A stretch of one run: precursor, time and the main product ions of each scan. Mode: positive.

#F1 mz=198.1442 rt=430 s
Ion m/z | 98.058 | 100.074 | 107.049 | 108.079 | 112.026 | 115.054 | 124.111 | 126.127 | 154.073 | 184.076
Abundance | 100 | 27 | 20 | 30 | 21 | 28 | 24 | 30 | 66 | 50

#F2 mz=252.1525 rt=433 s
Ion m/z | 118.062 | 120.080 | 129.057 | 130.064 | 134.957 | 135.055 | 143.059 | 144.064 | 156.046 | 252.156
Abundance | 11 | 9 | 10 | 8 | 7 | 9 | 100 | 13 | 7 | 18

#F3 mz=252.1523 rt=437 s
Ion m/z | 95.083 | 105.032 | 105.068 | 106.036 | 115.054 | 120.080 | 143.059 | 148.994 | 208.101 | 235.078
Abundance | 52 | 100 | 28 | 29 | 37 | 80 | 80 | 39 | 33 | 25

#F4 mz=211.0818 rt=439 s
Ion m/z | 98.059 | 115.053 | 140.049 | 166.065 | 167.060 | 168.067 | 169.076 | 170.079 | 193.076 | 194.080
Abundance | 15 | 35 | 17 | 11 | 28 | 16 | 100 | 11 | 68 | 13

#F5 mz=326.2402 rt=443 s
Ion m/z | 116.965 | 130.062 | 134.977 | 170.154 | 212.117 | 252.157 | 253.107 | 253.161 | 258.154 | 268.131
Abundance | 4 | 5 | 5 | 16 | 7 | 100 | 22 | 7 | 4 | 13

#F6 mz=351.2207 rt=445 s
Ion m/z | 116.070 | 120.080 | 136.974 | 154.083 | 204.135 | 238.141 | 239.145 | 259.141 | 347.270 | 351.226
Abundance | 6 | 100 | 5 | 10 | 6 | 68 | 16 | 6 | 7 | 63

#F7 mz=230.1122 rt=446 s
Ion m/z | 115.054 | 125.070 | 129.068 | 146.117 | 147.120 | 156.079 | 184.075 | 184.112 | 212.107 | 213.111
Abundance | 6 | 6 | 13 | 100 | 10 | 20 | 31 | 33 | 85 | 9

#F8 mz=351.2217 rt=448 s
Ion m/z | 120.079 | 136.974 | 154.084 | 207.112 | 238.142 | 239.144 | 302.219 | 304.237 | 307.186 | 351.224
Abundance | 82 | 18 | 24 | 19 | 85 | 18 | 19 | 27 | 19 | 100

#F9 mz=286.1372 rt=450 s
Ion m/z | 114.090 | 115.093 | 120.081 | 143.059 | 144.062 | 193.096 | 224.118 | 252.113 | 253.119 | 284.138
Abundance | 69 | 12 | 14 | 100 | 13 | 14 | 36 | 90 | 39 | 31

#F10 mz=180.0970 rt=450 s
Ion m/z | 97.967 | 101.001 | 103.053 | 104.057 | 105.043 | 115.054 | 120.080 | 121.065 | 121.082 | 122.085
Abundance | 4 | 10 | 66 | 5 | 6 | 3 | 100 | 5 | 5 | 4

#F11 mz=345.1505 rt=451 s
Ion m/z | 116.048 | 120.080 | 121.064 | 121.083 | 144.044 | 155.070 | 180.101 | 181.105 | 204.139 | 207.113
Abundance | 6 | 100 | 5 | 7 | 70 | 23 | 40 | 5 | 9 | 4

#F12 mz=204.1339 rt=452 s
Ion m/z | 103.053 | 115.051 | 120.081 | 129.061 | 132.074 | 134.956 | 153.028 | 155.061 | 190.077 | 202.077
Abundance | 75 | 55 | 99 | 36 | 31 | 36 | 31 | 47 | 100 | 72

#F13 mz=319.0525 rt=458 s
Ion m/z | 172.021 | 212.040 | 221.070 | 240.035 | 241.039 | 253.043 | 254.047 | 301.046 | 302.050 | 303.042
Abundance | 12 | 5 | 9 | 92 | 12 | 100 | 20 | 52 | 8 | 7

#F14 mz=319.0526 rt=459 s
Ion m/z | 172.022 | 221.071 | 240.035 | 241.038 | 253.043 | 254.047 | 255.042 | 301.047 | 302.049 | 303.042
Abundance | 11 | 6 | 91 | 15 | 100 | 18 | 5 | 54 | 10 | 6

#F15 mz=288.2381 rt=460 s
Ion m/z | 147.079 | 189.139 | 211.142 | 216.151 | 227.154 | 228.160 | 244.181 | 245.199 | 271.215 | 286.228
Abundance | 8 | 8 | 9 | 8 | 100 | 24 | 11 | 8 | 14 | 17

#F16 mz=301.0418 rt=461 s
Ion m/z | 116.050 | 134.955 | 144.041 | 145.048 | 166.086 | 192.094 | 220.089 | 240.036 | 253.043 | 254.049
Abundance | 18 | 35 | 41 | 17 | 24 | 18 | 65 | 88 | 100 | 25

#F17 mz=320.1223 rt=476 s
Ion m/z | 118.066 | 143.061 | 144.067 | 150.092 | 162.974 | 181.104 | 214.060 | 240.038 | 253.049 | 320.126
Abundance | 51 | 70 | 62 | 72 | 63 | 44 | 52 | 67 | 48 | 100

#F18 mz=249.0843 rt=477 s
Ion m/z | 103.053 | 120.079 | 133.009 | 154.076 | 165.068 | 167.080 | 174.001 | 181.102 | 192.010 | 230.063
Abundance | 64 | 70 | 91 | 24 | 37 | 25 | 27 | 25 | 25 | 100

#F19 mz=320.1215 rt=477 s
Ion m/z | 103.053 | 143.060 | 144.065 | 150.091 | 181.101 | 240.036 | 245.079 | 246.083 | 265.055 | 320.123
Abundance | 56 | 43 | 50 | 41 | 72 | 45 | 39 | 41 | 54 | 100

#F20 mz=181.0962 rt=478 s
Ion m/z | 101.003 | 102.044 | 103.053 | 105.043 | 115.054 | 141.068 | 165.070 | 166.077 | 178.077 | 179.085
Abundance | 9 | 9 | 100 | 17 | 18 | 14 | 95 | 45 | 30 | 15

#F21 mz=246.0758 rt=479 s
Ion m/z | 103.053 | 120.079 | 131.048 | 153.894 | 154.074 | 165.068 | 166.078 | 173.999 | 181.102 | 205.989
Abundance | 69 | 100 | 22 | 18 | 32 | 39 | 40 | 29 | 48 | 28

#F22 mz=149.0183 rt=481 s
Ion m/z | 103.053 | 111.042 | 111.997 | 118.065 | 120.078 | 121.030 | 122.032 | 122.043 | 131.048 | 149.021
Abundance | 42 | 12 | 8 | 21 | 8 | 83 | 24 | 23 | 15 | 100

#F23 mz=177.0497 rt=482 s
Ion m/z | 101.001 | 103.053 | 111.042 | 121.028 | 122.033 | 128.049 | 149.023 | 150.026 | 165.071 | 166.077
Abundance | 5 | 10 | 3 | 49 | 2 | 4 | 100 | 11 | 11 | 6

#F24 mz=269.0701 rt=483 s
Ion m/z | 97.968 | 109.099 | 111.043 | 164.107 | 172.021 | 192.098 | 227.027 | 253.043 | 254.050 | 255.054
Abundance | 31 | 28 | 57 | 32 | 25 | 20 | 36 | 100 | 96 | 25

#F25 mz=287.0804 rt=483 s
Ion m/z | 172.022 | 226.019 | 227.026 | 228.232 | 253.043 | 254.050 | 255.053 | 269.074 | 270.078 | 271.072
Abundance | 14 | 10 | 12 | 8 | 53 | 66 | 7 | 100 | 16 | 4

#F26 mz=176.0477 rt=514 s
Ion m/z | 101.003 | 115.053 | 117.056 | 128.062 | 143.072 | 149.022 | 160.021 | 161.029 | 162.022 | 162.034
Abundance | 14 | 5 | 8 | 9 | 6 | 5 | 100 | 26 | 4 | 5

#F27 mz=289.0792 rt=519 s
Ion m/z | 98.057 | 105.069 | 112.026 | 115.055 | 143.072 | 144.050 | 183.013 | 191.086 | 200.870 | 211.147
Abundance | 48 | 100 | 25 | 31 | 26 | 28 | 25 | 42 | 25 | 59

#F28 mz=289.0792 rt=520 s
Ion m/z | 115.054 | 116.057 | 129.101 | 130.067 | 143.049 | 144.047 | 194.103 | 203.086 | 206.105 | 211.145
Abundance | 100 | 60 | 73 | 43 | 31 | 40 | 46 | 36 | 36 | 54

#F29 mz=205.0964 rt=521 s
Ion m/z | 127.053 | 128.061 | 155.059 | 165.070 | 178.077 | 189.070 | 190.077 | 202.077 | 203.085 | 205.100
Abundance | 44 | 28 | 58 | 15 | 26 | 39 | 55 | 75 | 100 | 65

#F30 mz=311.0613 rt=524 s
Ion m/z | 115.053 | 117.020 | 136.974 | 143.049 | 146.008 | 203.086 | 214.980 | 227.000 | 239.082 | 252.268
Abundance | 100 | 22 | 40 | 37 | 35 | 27 | 27 | 24 | 42 | 25

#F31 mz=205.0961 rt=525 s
Ion m/z | 115.054 | 127.053 | 128.060 | 155.060 | 178.078 | 189.069 | 190.076 | 202.077 | 203.085 | 205.100
Abundance | 28 | 27 | 24 | 52 | 22 | 29 | 52 | 62 | 100 | 97

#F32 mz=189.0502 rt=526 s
Ion m/z | 100.931 | 105.067 | 115.053 | 115.075 | 116.056 | 135.092 | 150.090 | 163.088 | 164.106 | 178.076
Abundance | 6 | 6 | 100 | 7 | 7 | 6 | 6 | 21 | 8 | 10

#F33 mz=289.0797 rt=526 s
Ion m/z | 115.054 | 117.056 | 120.080 | 143.058 | 144.067 | 148.034 | 172.023 | 180.082 | 211.143 | 271.043
Abundance | 100 | 43 | 56 | 86 | 32 | 24 | 22 | 28 | 32 | 28

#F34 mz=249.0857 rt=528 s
Ion m/z | 103.052 | 105.034 | 110.060 | 115.054 | 120.080 | 123.007 | 125.028 | 134.978 | 178.080 | 202.079
Abundance | 21 | 38 | 25 | 90 | 100 | 23 | 21 | 32 | 48 | 31

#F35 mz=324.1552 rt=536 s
Ion m/z | 103.053 | 104.055 | 116.069 | 131.048 | 165.070 | 166.078 | 181.101 | 182.105 | 209.096 | 268.262
Abundance | 93 | 9 | 12 | 56 | 12 | 37 | 100 | 16 | 19 | 12

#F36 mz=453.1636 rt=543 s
Ion m/z | 111.115 | 147.037 | 174.076 | 235.180 | 243.986 | 388.201 | 433.729 | 434.202 | 435.208 | 453.166
Abundance | 10 | 11 | 11 | 10 | 10 | 10 | 10 | 19 | 11 | 100

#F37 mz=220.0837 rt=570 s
Ion m/z | 115.054 | 165.070 | 189.070 | 190.077 | 191.085 | 192.091 | 193.095 | 202.079 | 204.091 | 220.087
Abundance | 3 | 16 | 20 | 16 | 100 | 33 | 4 | 3 | 2 | 2

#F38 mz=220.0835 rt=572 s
Ion m/z | 115.053 | 165.070 | 166.073 | 189.070 | 190.077 | 191.085 | 192.091 | 193.096 | 202.077 | 203.085
Abundance | 3 | 11 | 2 | 17 | 13 | 100 | 33 | 5 | 1 | 2

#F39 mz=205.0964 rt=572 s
Ion m/z | 127.053 | 128.061 | 155.060 | 165.070 | 178.078 | 189.070 | 190.077 | 202.077 | 203.085 | 205.100
Abundance | 40 | 23 | 51 | 14 | 23 | 35 | 45 | 91 | 100 | 61

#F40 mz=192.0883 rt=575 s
Ion m/z | 98.059 | 115.053 | 152.062 | 165.070 | 166.073 | 176.063 | 178.078 | 189.070 | 190.077 | 192.092
Abundance | 5 | 8 | 4 | 44 | 5 | 4 | 3 | 78 | 47 | 100

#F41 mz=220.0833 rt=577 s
Ion m/z | 115.053 | 152.061 | 165.070 | 189.070 | 190.076 | 191.085 | 192.092 | 193.095 | 202.078 | 203.085
Abundance | 2 | 1 | 9 | 12 | 10 | 100 | 34 | 5 | 2 | 2

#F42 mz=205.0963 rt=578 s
Ion m/z | 115.053 | 127.053 | 128.061 | 142.039 | 155.061 | 178.078 | 189.069 | 190.077 | 202.078 | 203.085
Abundance | 11 | 34 | 28 | 13 | 51 | 24 | 48 | 38 | 61 | 100

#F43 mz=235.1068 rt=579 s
Ion m/z | 128.061 | 190.077 | 191.085 | 192.091 | 202.078 | 203.082 | 204.091 | 219.078 | 220.087 | 231.081
Abundance | 13 | 17 | 57 | 33 | 100 | 65 | 23 | 18 | 59 | 17

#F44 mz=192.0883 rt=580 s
Ion m/z | 98.059 | 107.049 | 135.043 | 150.091 | 154.073 | 163.088 | 164.108 | 165.071 | 189.070 | 190.074
Abundance | 54 | 47 | 61 | 45 | 79 | 53 | 100 | 60 | 88 | 45

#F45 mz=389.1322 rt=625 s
Ion m/z | 115.053 | 136.975 | 149.024 | 154.984 | 230.960 | 277.053 | 288.074 | 289.081 | 314.240 | 389.135
Abundance | 27 | 92 | 85 | 36 | 38 | 50 | 69 | 28 | 28 | 100

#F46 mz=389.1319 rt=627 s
Ion m/z | 136.973 | 137.974 | 149.023 | 154.985 | 187.007 | 203.086 | 220.090 | 236.090 | 259.075 | 288.076
Abundance | 100 | 26 | 99 | 24 | 27 | 26 | 23 | 23 | 75 | 100

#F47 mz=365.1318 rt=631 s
Ion m/z | 115.052 | 121.064 | 148.021 | 187.040 | 191.085 | 203.086 | 219.081 | 243.098 | 265.083 | 365.136
Abundance | 6 | 9 | 7 | 9 | 9 | 11 | 10 | 7 | 5 | 100

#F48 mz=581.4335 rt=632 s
Ion m/z | 113.070 | 115.085 | 158.093 | 186.124 | 212.103 | 229.129 | 246.156 | 308.295 | 336.289 | 407.327
Abundance | 29 | 30 | 49 | 46 | 32 | 89 | 25 | 41 | 100 | 27

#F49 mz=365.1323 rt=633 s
Ion m/z | 107.085 | 115.052 | 121.064 | 130.103 | 148.021 | 163.074 | 191.083 | 219.079 | 243.100 | 365.136
Abundance | 3 | 3 | 18 | 3 | 3 | 7 | 3 | 5 | 8 | 100

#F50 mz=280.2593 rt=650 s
Ion m/z | 149.023 | 191.086 | 192.093 | 193.097 | 202.078 | 203.085 | 204.092 | 205.101 | 220.089 | 221.092
Abundance | 20 | 56 | 88 | 13 | 26 | 30 | 12 | 13 | 100 | 19

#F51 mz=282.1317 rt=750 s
Ion m/z | 191.085 | 192.093 | 203.085 | 207.090 | 214.099 | 215.106 | 220.087 | 222.115 | 229.124 | 252.126
Abundance | 35 | 49 | 21 | 21 | 21 | 22 | 53 | 61 | 24 | 100

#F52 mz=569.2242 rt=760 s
Ion m/z | 126.051 | 175.036 | 184.887 | 191.128 | 213.163 | 225.188 | 226.950 | 355.914 | 427.297 | 569.230
Abundance | 2 | 4 | 2 | 2 | 3 | 2 | 3 | 2 | 2 | 100

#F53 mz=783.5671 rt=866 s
Ion m/z | 301.141 | 393.297 | 394.300 | 395.304 | 413.265 | 414.269 | 415.273
Abundance | 4 | 100 | 21 | 3 | 56 | 13 | 2

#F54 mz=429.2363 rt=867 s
Ion m/z | 99.043 | 158.964 | 162.049 | 175.032 | 189.015 | 226.951 | 393.296 | 427.221 | 427.244 | 427.310
Abundance | 20 | 98 | 25 | 31 | 23 | 100 | 18 | 29 | 17 | 16

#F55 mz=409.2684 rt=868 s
Ion m/z | 119.085 | 135.002 | 171.007 | 171.116 | 175.034 | 189.015 | 234.244 | 301.140 | 302.143 | 319.155
Abundance | 3 | 11 | 11 | 3 | 15 | 32 | 3 | 100 | 10 | 3

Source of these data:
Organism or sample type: Photorhabdus or Xenorhabdus
Mass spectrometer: impact
Study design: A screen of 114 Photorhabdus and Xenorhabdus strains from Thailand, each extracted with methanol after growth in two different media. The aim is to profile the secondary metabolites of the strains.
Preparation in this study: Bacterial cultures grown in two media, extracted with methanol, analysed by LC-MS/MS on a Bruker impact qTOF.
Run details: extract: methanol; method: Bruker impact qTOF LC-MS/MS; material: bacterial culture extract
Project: PhotoXeno Thai screen
MassIVE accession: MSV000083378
